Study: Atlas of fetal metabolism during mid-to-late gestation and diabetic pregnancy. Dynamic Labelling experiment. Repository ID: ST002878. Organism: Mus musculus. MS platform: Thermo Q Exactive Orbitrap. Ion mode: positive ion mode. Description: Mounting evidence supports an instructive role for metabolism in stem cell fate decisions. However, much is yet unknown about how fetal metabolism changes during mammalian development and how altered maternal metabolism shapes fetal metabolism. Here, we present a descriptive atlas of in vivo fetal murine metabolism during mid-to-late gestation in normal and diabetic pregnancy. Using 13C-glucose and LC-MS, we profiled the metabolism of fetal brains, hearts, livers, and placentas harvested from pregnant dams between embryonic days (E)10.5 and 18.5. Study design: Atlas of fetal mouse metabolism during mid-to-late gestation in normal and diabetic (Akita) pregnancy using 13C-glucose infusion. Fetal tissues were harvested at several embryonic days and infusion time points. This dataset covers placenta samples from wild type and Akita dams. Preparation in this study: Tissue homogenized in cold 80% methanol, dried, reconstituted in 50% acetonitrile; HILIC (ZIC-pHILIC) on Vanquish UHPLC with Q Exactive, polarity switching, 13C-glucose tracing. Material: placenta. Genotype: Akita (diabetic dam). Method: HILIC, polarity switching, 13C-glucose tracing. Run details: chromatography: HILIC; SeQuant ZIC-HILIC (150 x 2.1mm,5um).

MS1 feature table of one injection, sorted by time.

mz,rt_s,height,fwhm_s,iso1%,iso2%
226.0813,234,8.1e4,23,10,-
187.1072,234,7.1e4,19,-,-
152.0217,234,5.5e4,23,-,-
264.0370,234,4.7e4,26,-,-
114.0619,234,3.7e4,19,-,-
158.1082,234,3.6e4,26,-,-
267.1328,234,2.6e4,26,-,-
241.0785,234,2.5e4,32,-,-
202.0704,234,2.3e4,29,-,-
270.1112,234,1.5e4,26,-,-
248.0632,234,1.5e4,19,-,-
192.1377,234,1.4e4,67,-,-
124.0867,234,1.2e4,48,-,-
163.0417,234,1.1e4,19,-,-
274.0910,234,1.0e4,26,-,-
200.0482,234,8.6e3,16,-,-
186.0868,234,7.7e3,23,-,-
168.0650,234,7.5e3,35,-,-
158.1102,237,8.2e4,26,-,-
158.1118,237,7.7e4,19,-,-
112.1081,237,3.8e4,111,-,-
184.0598,237,2.6e4,29,-,-
212.0737,237,2.2e4,26,-,-
322.1054,237,2.1e4,16,-,-
181.0522,237,1.8e4,26,-,-
305.0132,237,1.4e4,13,-,-
184.9194,237,1.2e4,67,-,-
206.0888,237,8.2e3,45,-,-
161.0955,237,7.5e3,61,-,-
292.1014,237,7.2e3,13,-,-
211.1687,237,6.2e3,105,-,-
218.1016,237,5.7e3,23,-,-
141.0654,241,8.4e4,16,-,-
255.1329,241,4.7e4,32,-,-
159.1141,241,4.5e4,26,-,-
266.8645,241,2.7e4,29,-,-
257.0524,241,2.5e4,29,-,-
189.0726,241,2.2e4,23,-,-
336.0688,241,2.1e4,32,-,-
146.9252,241,1.8e4,94,-,-
